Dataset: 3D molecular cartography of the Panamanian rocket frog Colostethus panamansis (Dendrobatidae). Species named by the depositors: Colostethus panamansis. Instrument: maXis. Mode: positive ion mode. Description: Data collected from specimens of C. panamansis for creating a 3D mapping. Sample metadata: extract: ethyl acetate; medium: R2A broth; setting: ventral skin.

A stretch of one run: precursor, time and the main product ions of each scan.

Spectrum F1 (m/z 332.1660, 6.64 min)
105.033 : 297; 106.037 : 42; 149.059 : 999; 150.064 : 105; 274.904 : 25; 297.829 : 25; 313.846 : 28; 315.898 : 24; 323.390 : 25; 330.194 : 28

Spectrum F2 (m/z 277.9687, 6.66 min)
160.920 : 89; 185.954 : 76; 207.909 : 75; 208.902 : 114; 226.917 : 142; 244.921 : 246; 260.974 : 124; 262.929 : 999; 264.937 : 96; 266.949 : 81

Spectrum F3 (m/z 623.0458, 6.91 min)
289.958 : 131; 393.974 : 205; 413.978 : 150; 415.968 : 132; 455.984 : 199; 475.988 : 181; 477.996 : 400; 540.012 : 999; 541.008 : 130; 558.029 : 367

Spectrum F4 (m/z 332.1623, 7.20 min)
105.033 : 197; 149.058 : 999; 150.062 : 104; 151.068 : 23; 201.050 : 31; 272.890 : 28; 288.873 : 23; 303.822 : 21; 313.852 : 17; 318.995 : 20

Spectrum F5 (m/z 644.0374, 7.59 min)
363.984 : 638; 397.012 : 604; 475.869 : 940; 542.787 : 562; 579.164 : 999; 596.732 : 646

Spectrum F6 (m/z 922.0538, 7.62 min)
333.901 : 576; 622.017 : 948; 644.014 : 999; 762.553 : 613; 787.519 : 511

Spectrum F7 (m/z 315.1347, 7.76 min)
105.033 : 501; 133.103 : 36; 148.034 : 38; 149.060 : 999; 150.063 : 138; 220.988 : 31; 240.806 : 30; 263.124 : 32; 302.896 : 30

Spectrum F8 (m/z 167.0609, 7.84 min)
102.974 : 85; 115.005 : 165; 130.068 : 85; 133.015 : 326; 140.058 : 97; 149.047 : 100; 151.025 : 999; 151.973 : 80; 152.026 : 129; 153.023 : 89

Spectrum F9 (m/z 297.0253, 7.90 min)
204.941 : 129; 222.951 : 135; 240.963 : 624; 241.960 : 98; 256.976 : 128; 258.975 : 999; 259.007 : 121; 259.975 : 272; 260.953 : 301; 261.961 : 201

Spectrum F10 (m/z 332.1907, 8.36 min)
105.023 : 270; 105.062 : 60; 149.052 : 999; 150.061 : 193; 150.086 : 70; 214.967 : 36; 234.833 : 37; 245.915 : 34; 300.891 : 34; 313.111 : 34

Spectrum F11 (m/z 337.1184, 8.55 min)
148.979 : 490; 172.957 : 679; 186.890 : 478; 230.000 : 415; 251.986 : 497; 256.999 : 471; 259.112 : 440; 334.916 : 628; 335.188 : 999; 335.238 : 597

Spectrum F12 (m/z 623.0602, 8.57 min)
331.953 : 137; 393.971 : 217; 413.977 : 142; 415.972 : 149; 455.986 : 214; 475.995 : 217; 477.991 : 351; 540.007 : 999; 541.009 : 99; 558.020 : 275

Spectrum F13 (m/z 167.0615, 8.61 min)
115.006 : 442; 115.056 : 295; 120.079 : 267; 133.013 : 653; 135.018 : 262; 138.079 : 208; 142.054 : 193; 149.020 : 208; 151.023 : 999; 167.061 : 292

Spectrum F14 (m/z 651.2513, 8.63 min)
161.983 : 33; 336.956 : 28; 337.105 : 999; 338.104 : 258; 371.114 : 34; 446.947 : 34; 499.816 : 30; 521.763 : 32; 602.029 : 39; 622.029 : 117

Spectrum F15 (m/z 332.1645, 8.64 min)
105.034 : 295; 123.071 : 24; 149.060 : 999; 150.062 : 102; 189.013 : 19; 257.002 : 30; 273.943 : 21; 281.867 : 28; 298.237 : 25; 317.945 : 23

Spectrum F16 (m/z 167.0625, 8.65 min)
103.950 : 219; 105.072 : 189; 115.001 : 149; 118.056 : 208; 120.081 : 158; 133.014 : 539; 135.012 : 191; 151.023 : 999; 152.023 : 299; 153.008 : 132

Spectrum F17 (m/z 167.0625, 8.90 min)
106.980 : 63; 108.069 : 54; 115.005 : 113; 127.907 : 57; 133.014 : 436; 134.016 : 94; 135.009 : 105; 151.025 : 999; 152.026 : 230; 153.016 : 86

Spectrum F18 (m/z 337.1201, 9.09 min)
101.060 : 808; 106.034 : 883; 124.988 : 657; 152.101 : 677; 206.987 : 767; 220.110 : 705; 230.125 : 725; 241.855 : 602; 263.066 : 582; 277.953 : 999

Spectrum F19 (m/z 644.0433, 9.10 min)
285.011 : 597; 350.207 : 618; 433.230 : 625; 435.410 : 884; 515.138 : 618; 520.001 : 999; 530.911 : 812; 595.243 : 869; 602.013 : 848; 622.036 : 934

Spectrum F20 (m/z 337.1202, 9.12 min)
107.080 : 534; 122.068 : 808; 133.085 : 610; 161.096 : 575; 217.080 : 558; 223.092 : 610; 250.082 : 552; 257.002 : 999; 301.929 : 500; 315.902 : 511

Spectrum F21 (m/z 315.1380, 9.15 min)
105.032 : 636; 149.057 : 999; 150.061 : 157; 174.971 : 52; 186.996 : 62; 191.023 : 67; 217.130 : 57; 223.183 : 75; 249.226 : 48; 279.234 : 77

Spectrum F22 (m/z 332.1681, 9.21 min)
105.032 : 310; 106.037 : 73; 121.074 : 25; 140.986 : 25; 149.059 : 999; 150.063 : 122; 198.946 : 27; 257.003 : 28; 268.137 : 25; 272.108 : 25

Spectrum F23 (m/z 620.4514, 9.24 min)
331.952 : 134; 393.968 : 188; 413.976 : 147; 415.972 : 130; 455.986 : 208; 475.993 : 206; 477.989 : 360; 540.006 : 999; 541.010 : 117; 558.019 : 362

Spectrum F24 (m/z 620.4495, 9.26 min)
331.954 : 135; 351.959 : 87; 393.969 : 190; 413.974 : 142; 415.972 : 110; 455.984 : 162; 475.994 : 186; 477.986 : 360; 540.004 : 999; 558.013 : 335

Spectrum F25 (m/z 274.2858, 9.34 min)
102.092 : 79; 105.030 : 69; 106.085 : 260; 107.077 : 64; 212.233 : 64; 213.074 : 64; 230.248 : 216; 242.150 : 62; 256.261 : 999; 257.266 : 157

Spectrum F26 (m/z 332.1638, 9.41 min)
97.048 : 17; 105.035 : 307; 148.064 : 20; 149.060 : 999; 150.063 : 109; 150.102 : 21; 232.058 : 19; 252.016 : 16; 261.947 : 23; 313.266 : 19

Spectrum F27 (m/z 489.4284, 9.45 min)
186.028 : 61; 215.021 : 104; 268.065 : 70; 387.309 : 62; 417.203 : 61; 426.341 : 133; 444.350 : 999; 445.350 : 186; 446.355 : 121; 447.375 : 71

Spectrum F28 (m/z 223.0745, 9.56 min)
113.057 : 786; 119.082 : 688; 165.118 : 753; 176.140 : 647; 192.975 : 672; 202.965 : 679; 206.985 : 696; 207.026 : 941; 209.020 : 999; 223.078 : 639

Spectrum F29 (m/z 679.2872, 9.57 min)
194.044 : 81; 218.969 : 75; 247.129 : 76; 286.907 : 83; 337.099 : 674; 338.107 : 135; 365.133 : 999; 522.103 : 80; 573.267 : 78; 622.048 : 131

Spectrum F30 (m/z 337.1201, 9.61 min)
150.063 : 472; 164.086 : 544; 237.895 : 494; 242.897 : 550; 247.008 : 836; 248.007 : 735; 277.035 : 544; 277.143 : 505; 281.051 : 483; 335.230 : 999

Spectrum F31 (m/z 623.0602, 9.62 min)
289.943 : 103; 393.971 : 221; 413.978 : 134; 415.975 : 113; 455.990 : 184; 475.996 : 209; 477.991 : 375; 540.006 : 999; 541.009 : 106; 558.017 : 313

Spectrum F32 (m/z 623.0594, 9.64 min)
331.953 : 119; 393.970 : 233; 413.981 : 122; 415.972 : 132; 455.986 : 197; 475.993 : 238; 477.990 : 367; 540.006 : 999; 541.012 : 97; 558.015 : 339

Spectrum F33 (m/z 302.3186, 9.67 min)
106.085 : 329; 115.076 : 144; 183.101 : 200; 203.910 : 149; 204.944 : 177; 256.916 : 149; 269.017 : 136; 284.295 : 999; 285.305 : 329; 286.856 : 167

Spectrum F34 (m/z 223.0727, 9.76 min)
109.066 : 315; 142.962 : 342; 159.036 : 329; 190.999 : 608; 192.005 : 312; 207.029 : 996; 209.016 : 999; 210.008 : 283; 211.005 : 322; 213.011 : 325

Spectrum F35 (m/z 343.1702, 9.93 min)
105.034 : 245; 109.068 : 54; 163.054 : 52; 163.075 : 151; 183.179 : 55; 194.041 : 48; 240.230 : 999; 241.242 : 188; 306.050 : 47; 307.168 : 50

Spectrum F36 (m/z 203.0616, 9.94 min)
97.014 : 70; 109.012 : 66; 125.003 : 52; 153.065 : 108; 171.028 : 60; 184.033 : 96; 185.040 : 761; 186.049 : 999; 186.092 : 58; 187.053 : 175

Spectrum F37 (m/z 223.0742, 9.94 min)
119.081 : 130; 169.032 : 141; 190.997 : 230; 205.130 : 134; 207.032 : 290; 208.034 : 130; 209.010 : 999; 209.055 : 125; 211.013 : 134; 212.973 : 176

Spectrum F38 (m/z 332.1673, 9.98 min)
105.034 : 201; 106.022 : 26; 106.037 : 32; 127.058 : 27; 149.059 : 999; 150.063 : 98; 158.991 : 34; 167.067 : 28; 312.317 : 39; 330.337 : 125

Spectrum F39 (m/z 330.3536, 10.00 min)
102.092 : 30; 105.033 : 283; 106.085 : 33; 115.073 : 27; 133.105 : 35; 147.112 : 35; 149.060 : 999; 150.060 : 74; 294.027 : 29; 312.335 : 35

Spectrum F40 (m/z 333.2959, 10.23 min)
105.034 : 351; 149.059 : 999; 149.133 : 38; 150.062 : 153; 170.053 : 22; 175.139 : 26; 199.827 : 25; 223.065 : 40; 225.042 : 58; 240.267 : 71

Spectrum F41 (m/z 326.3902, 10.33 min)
119.086 : 315; 137.098 : 322; 161.094 : 325; 184.211 : 379; 186.220 : 999; 207.109 : 300; 235.125 : 263; 276.973 : 255; 308.313 : 288; 310.310 : 769

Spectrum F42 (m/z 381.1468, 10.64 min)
121.053 : 446; 137.064 : 432; 157.133 : 506; 175.025 : 413; 187.114 : 403; 196.006 : 488; 201.129 : 427; 291.175 : 999; 305.168 : 455; 336.222 : 713

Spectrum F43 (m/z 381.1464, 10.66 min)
126.086 : 372; 127.077 : 368; 185.153 : 441; 234.110 : 484; 235.137 : 503; 279.168 : 364; 291.190 : 438; 320.226 : 403; 321.239 : 422; 336.224 : 999

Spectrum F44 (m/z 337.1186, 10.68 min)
140.046 : 801; 167.044 : 830; 181.074 : 734; 202.102 : 661; 207.104 : 617; 221.152 : 668; 231.127 : 580; 251.126 : 624; 291.188 : 999; 334.271 : 675

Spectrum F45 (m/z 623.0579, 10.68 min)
331.952 : 110; 393.972 : 320; 413.974 : 210; 415.972 : 150; 455.987 : 187; 475.993 : 171; 477.989 : 353; 540.005 : 999; 541.004 : 169; 558.016 : 407

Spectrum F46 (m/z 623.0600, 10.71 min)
331.952 : 118; 393.971 : 238; 413.976 : 180; 415.974 : 132; 455.986 : 217; 475.994 : 252; 477.987 : 377; 540.006 : 999; 541.007 : 151; 558.016 : 326

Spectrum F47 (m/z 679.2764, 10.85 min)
211.089 : 58; 237.101 : 93; 329.095 : 59; 337.105 : 601; 338.108 : 172; 365.138 : 999; 365.191 : 89; 366.139 : 244; 367.144 : 96; 367.237 : 53

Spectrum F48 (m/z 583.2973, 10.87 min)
100.040 : 449; 109.101 : 349; 166.049 : 361; 212.177 : 445; 235.170 : 437; 310.231 : 337; 338.098 : 594; 356.254 : 361; 437.114 : 461; 558.024 : 999

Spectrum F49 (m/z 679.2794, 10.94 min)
229.082 : 49; 337.105 : 526; 338.110 : 155; 365.135 : 999; 366.145 : 148; 367.221 : 45; 395.138 : 49; 441.908 : 45; 454.989 : 109; 476.942 : 48

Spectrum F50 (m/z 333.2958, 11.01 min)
105.035 : 186; 111.084 : 53; 112.118 : 48; 115.002 : 46; 136.085 : 43; 149.059 : 999; 149.106 : 50; 150.061 : 110; 152.106 : 46; 331.212 : 78

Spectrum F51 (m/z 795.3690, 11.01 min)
149.189 : 473; 245.067 : 521; 361.138 : 542; 371.086 : 532; 397.252 : 569; 435.302 : 634; 473.320 : 483; 478.417 : 478; 511.221 : 494; 705.349 : 999

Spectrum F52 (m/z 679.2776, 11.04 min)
140.067 : 59; 217.113 : 54; 229.035 : 52; 293.140 : 53; 321.247 : 61; 337.106 : 410; 338.105 : 82; 365.137 : 999; 366.137 : 362; 379.161 : 59

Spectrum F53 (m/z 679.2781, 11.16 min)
195.105 : 72; 223.127 : 57; 241.100 : 60; 335.219 : 83; 337.106 : 759; 338.109 : 145; 365.135 : 999; 366.140 : 489; 557.033 : 56; 677.413 : 276

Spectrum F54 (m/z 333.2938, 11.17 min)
97.062 : 52; 99.030 : 57; 105.034 : 129; 139.111 : 64; 149.059 : 999; 150.063 : 178; 155.143 : 54; 191.149 : 57; 302.240 : 60; 331.211 : 85

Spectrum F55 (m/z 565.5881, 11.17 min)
279.084 : 110; 281.299 : 389; 282.279 : 980; 283.281 : 334; 299.308 : 369; 309.325 : 162; 310.309 : 999; 311.310 : 189; 327.333 : 245; 337.102 : 115

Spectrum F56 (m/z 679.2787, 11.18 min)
169.125 : 47; 173.079 : 57; 251.120 : 61; 337.105 : 578; 338.108 : 57; 365.136 : 999; 366.140 : 227; 367.147 : 90; 471.099 : 50; 591.266 : 74

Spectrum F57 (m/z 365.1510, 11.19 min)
109.105 : 755; 121.058 : 633; 126.094 : 877; 163.074 : 885; 265.155 : 839; 277.216 : 679; 319.230 : 649; 335.204 : 701; 363.170 : 847; 363.211 : 999

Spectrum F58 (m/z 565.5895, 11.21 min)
282.278 : 782; 283.283 : 249; 299.306 : 198; 309.324 : 294; 310.312 : 999; 311.306 : 161; 327.336 : 192; 337.104 : 134; 365.143 : 119; 477.212 : 87

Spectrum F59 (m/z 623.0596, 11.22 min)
331.952 : 156; 393.970 : 254; 413.976 : 211; 415.971 : 147; 455.985 : 240; 475.990 : 239; 477.991 : 394; 540.005 : 999; 541.012 : 134; 558.014 : 450

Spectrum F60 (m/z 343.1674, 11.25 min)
105.035 : 999; 106.037 : 146; 163.075 : 948; 164.135 : 63; 194.121 : 62; 283.270 : 61; 305.239 : 50; 325.291 : 54; 328.123 : 52; 343.170 : 105

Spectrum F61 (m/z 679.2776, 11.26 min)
243.094 : 25; 321.239 : 18; 337.102 : 268; 338.110 : 35; 365.136 : 999; 365.199 : 20; 366.137 : 132; 367.138 : 13; 377.232 : 13; 677.300 : 15

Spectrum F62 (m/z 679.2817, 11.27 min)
311.145 : 22; 319.219 : 22; 337.105 : 198; 338.108 : 31; 339.111 : 23; 365.137 : 999; 365.229 : 20; 366.140 : 177; 495.267 : 28; 591.284 : 22

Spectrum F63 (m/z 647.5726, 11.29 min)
100.077 : 74; 158.975 : 95; 174.974 : 255; 176.987 : 79; 192.984 : 166; 335.218 : 66; 337.105 : 999; 365.134 : 235; 395.270 : 227; 396.264 : 101

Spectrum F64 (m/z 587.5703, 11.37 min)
125.062 : 767; 129.060 : 999; 175.140 : 767; 209.078 : 960; 270.010 : 720; 271.998 : 798; 277.107 : 976; 320.155 : 759; 331.957 : 898; 571.477 : 798

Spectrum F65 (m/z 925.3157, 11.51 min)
223.069 : 166; 299.063 : 289; 355.072 : 999; 356.080 : 227; 359.030 : 586; 371.095 : 439; 372.099 : 234; 429.087 : 279; 445.117 : 188; 922.009 : 153

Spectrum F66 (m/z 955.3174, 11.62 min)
103.073 : 170; 141.032 : 80; 147.104 : 120; 163.151 : 90; 173.156 : 144; 554.010 : 999; 555.013 : 229; 934.000 : 91; 952.630 : 82; 953.211 : 90

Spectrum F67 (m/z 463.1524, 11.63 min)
211.027 : 127; 223.066 : 414; 225.043 : 985; 226.045 : 190; 227.017 : 201; 281.052 : 200; 283.026 : 126; 285.005 : 148; 299.062 : 999; 300.064 : 276

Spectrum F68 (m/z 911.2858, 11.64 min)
106.069 : 61; 147.101 : 150; 217.178 : 54; 462.009 : 58; 554.006 : 999; 555.003 : 152; 642.062 : 77; 680.617 : 52; 909.397 : 78; 909.475 : 50

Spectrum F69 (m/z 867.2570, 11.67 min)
103.074 : 113; 115.112 : 140; 173.152 : 288; 265.100 : 87; 346.257 : 65; 381.289 : 94; 554.002 : 999; 554.183 : 67; 555.004 : 248; 617.474 : 111

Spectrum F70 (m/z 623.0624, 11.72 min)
331.952 : 190; 393.971 : 247; 413.976 : 123; 415.972 : 149; 455.987 : 260; 475.996 : 217; 477.988 : 448; 540.004 : 999; 541.006 : 130; 558.015 : 382

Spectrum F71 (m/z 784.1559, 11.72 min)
169.082 : 308; 171.101 : 403; 185.078 : 418; 213.111 : 286; 229.102 : 999; 262.252 : 286; 286.166 : 501; 555.002 : 398; 556.004 : 447; 586.553 : 358

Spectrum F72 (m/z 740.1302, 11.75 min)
111.043 : 208; 115.077 : 428; 141.047 : 228; 169.081 : 217; 178.105 : 207; 185.075 : 299; 202.085 : 335; 242.135 : 999; 243.140 : 294; 262.250 : 391

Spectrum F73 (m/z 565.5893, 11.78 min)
267.269 : 63; 281.288 : 259; 282.279 : 999; 283.288 : 104; 299.312 : 185; 309.324 : 164; 310.309 : 862; 311.316 : 221; 327.334 : 196; 337.099 : 57

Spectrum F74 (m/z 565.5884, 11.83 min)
211.096 : 80; 251.133 : 95; 281.291 : 145; 282.281 : 953; 283.280 : 198; 299.306 : 256; 308.298 : 115; 310.311 : 999; 311.311 : 156; 327.336 : 78

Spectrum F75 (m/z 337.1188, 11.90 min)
109.104 : 789; 133.092 : 510; 133.114 : 568; 210.998 : 558; 218.114 : 526; 228.997 : 778; 249.156 : 494; 277.189 : 484; 292.153 : 531; 335.219 : 999

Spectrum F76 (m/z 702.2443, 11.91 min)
167.056 : 340; 223.063 : 569; 225.042 : 315; 285.010 : 282; 299.064 : 656; 355.070 : 999; 356.069 : 488; 357.070 : 307; 359.034 : 434; 429.089 : 363

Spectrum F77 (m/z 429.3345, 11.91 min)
111.043 : 497; 143.146 : 443; 151.146 : 492; 153.050 : 861; 249.125 : 527; 299.157 : 448; 382.159 : 497; 410.274 : 472; 426.343 : 492; 427.290 : 999

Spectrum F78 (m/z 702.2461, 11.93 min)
223.065 : 373; 225.044 : 222; 285.011 : 439; 299.061 : 506; 355.070 : 999; 356.068 : 348; 359.032 : 556; 371.102 : 173; 372.100 : 174; 429.089 : 175

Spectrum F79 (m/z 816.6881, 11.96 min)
262.251 : 450; 263.256 : 131; 280.264 : 682; 298.276 : 251; 356.353 : 143; 618.583 : 253; 636.591 : 999; 637.592 : 318; 654.600 : 432; 655.607 : 149

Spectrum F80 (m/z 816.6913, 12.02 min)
262.249 : 261; 263.239 : 107; 280.265 : 382; 298.274 : 157; 618.585 : 144; 636.590 : 999; 637.593 : 478; 638.601 : 184; 654.600 : 290; 655.608 : 144

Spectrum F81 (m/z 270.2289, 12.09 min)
126.091 : 109; 140.102 : 218; 167.117 : 257; 168.102 : 595; 169.036 : 89; 207.133 : 152; 207.153 : 253; 224.131 : 117; 225.161 : 999; 226.149 : 299

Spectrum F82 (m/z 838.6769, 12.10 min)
256.231 : 478; 260.217 : 421; 279.230 : 769; 301.124 : 443; 303.065 : 452; 312.112 : 434; 317.194 : 443; 459.377 : 430; 496.230 : 495; 662.613 : 999

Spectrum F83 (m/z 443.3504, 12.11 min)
165.119 : 338; 185.095 : 245; 217.042 : 251; 233.024 : 281; 234.130 : 269; 247.139 : 248; 297.277 : 260; 357.199 : 278; 423.294 : 311; 441.357 : 999

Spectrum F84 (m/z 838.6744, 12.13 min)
115.073 : 622; 116.085 : 703; 173.149 : 999; 193.109 : 585; 254.136 : 592; 294.216 : 777; 391.311 : 585; 419.218 : 573; 662.603 : 622; 680.616 : 925

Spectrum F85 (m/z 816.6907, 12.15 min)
262.250 : 263; 280.264 : 430; 281.268 : 217; 298.275 : 176; 356.352 : 119; 618.583 : 166; 636.594 : 999; 637.596 : 345; 654.603 : 309; 655.612 : 185

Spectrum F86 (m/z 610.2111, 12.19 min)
167.056 : 456; 239.093 : 415; 281.051 : 257; 285.010 : 293; 299.063 : 362; 355.068 : 999; 356.073 : 224; 357.066 : 189; 418.991 : 248; 419.999 : 189

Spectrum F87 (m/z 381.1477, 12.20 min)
112.074 : 170; 180.102 : 164; 225.162 : 190; 234.113 : 467; 236.133 : 151; 279.182 : 150; 291.166 : 724; 292.172 : 199; 336.230 : 999; 337.235 : 173

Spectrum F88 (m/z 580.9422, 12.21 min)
141.088 : 448; 175.135 : 889; 176.136 : 465; 233.176 : 999; 237.061 : 372; 337.106 : 400; 371.227 : 365; 401.203 : 403; 487.192 : 389; 533.343 : 413

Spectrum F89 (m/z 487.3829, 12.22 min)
123.118 : 566; 142.998 : 659; 173.077 : 919; 214.995 : 579; 244.140 : 673; 324.031 : 593; 405.290 : 706; 444.355 : 919; 447.319 : 586; 485.372 : 999

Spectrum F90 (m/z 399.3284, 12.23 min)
110.103 : 252; 169.049 : 239; 193.075 : 255; 211.138 : 261; 233.190 : 233; 237.109 : 266; 291.172 : 999; 336.228 : 403; 340.149 : 252; 343.230 : 266

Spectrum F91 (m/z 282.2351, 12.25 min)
95.090 : 153; 134.097 : 999; 142.043 : 124; 170.091 : 143; 193.130 : 188; 210.122 : 167; 211.130 : 151; 212.138 : 147; 240.264 : 129; 280.267 : 183

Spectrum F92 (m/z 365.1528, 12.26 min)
110.034 : 628; 149.132 : 559; 192.102 : 455; 207.099 : 673; 243.072 : 435; 243.095 : 999; 251.029 : 544; 293.132 : 410; 309.101 : 455; 329.077 : 430

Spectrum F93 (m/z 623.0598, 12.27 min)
393.970 : 241; 413.974 : 185; 415.973 : 122; 455.988 : 181; 457.979 : 115; 475.991 : 160; 477.993 : 440; 540.006 : 999; 541.010 : 148; 558.013 : 400

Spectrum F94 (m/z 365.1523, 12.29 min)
149.057 : 909; 211.101 : 999; 223.078 : 601; 229.052 : 593; 250.156 : 804; 291.163 : 666; 307.170 : 601; 319.067 : 723; 333.170 : 747; 363.295 : 983

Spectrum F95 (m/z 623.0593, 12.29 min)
351.959 : 105; 393.973 : 209; 413.976 : 95; 415.973 : 146; 455.990 : 151; 475.996 : 155; 477.991 : 293; 540.006 : 999; 541.005 : 144; 558.016 : 310

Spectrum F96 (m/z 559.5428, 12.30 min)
173.076 : 749; 191.088 : 788; 197.079 : 788; 211.018 : 999; 237.070 : 772; 247.002 : 781; 319.194 : 772; 354.269 : 741; 557.398 : 968; 557.437 : 796

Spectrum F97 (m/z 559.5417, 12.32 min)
162.131 : 405; 209.079 : 541; 224.093 : 383; 268.989 : 409; 337.105 : 999; 366.142 : 427; 378.292 : 467; 403.269 : 462; 508.266 : 453; 557.396 : 528

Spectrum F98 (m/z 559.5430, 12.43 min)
183.058 : 797; 221.149 : 999; 251.123 : 982; 287.060 : 718; 297.134 : 797; 337.105 : 990; 357.002 : 710; 521.305 : 736; 557.351 : 832; 557.395 : 929

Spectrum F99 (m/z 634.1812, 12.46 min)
223.064 : 455; 225.058 : 465; 285.016 : 520; 287.006 : 480; 301.058 : 440; 302.062 : 382; 356.071 : 381; 357.066 : 854; 358.071 : 999; 359.068 : 375

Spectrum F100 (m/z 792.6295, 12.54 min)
184.889 : 615; 205.132 : 615; 287.150 : 586; 297.092 : 650; 337.111 : 999; 352.131 : 598; 357.101 : 923; 465.310 : 551; 492.304 : 581; 789.056 : 581
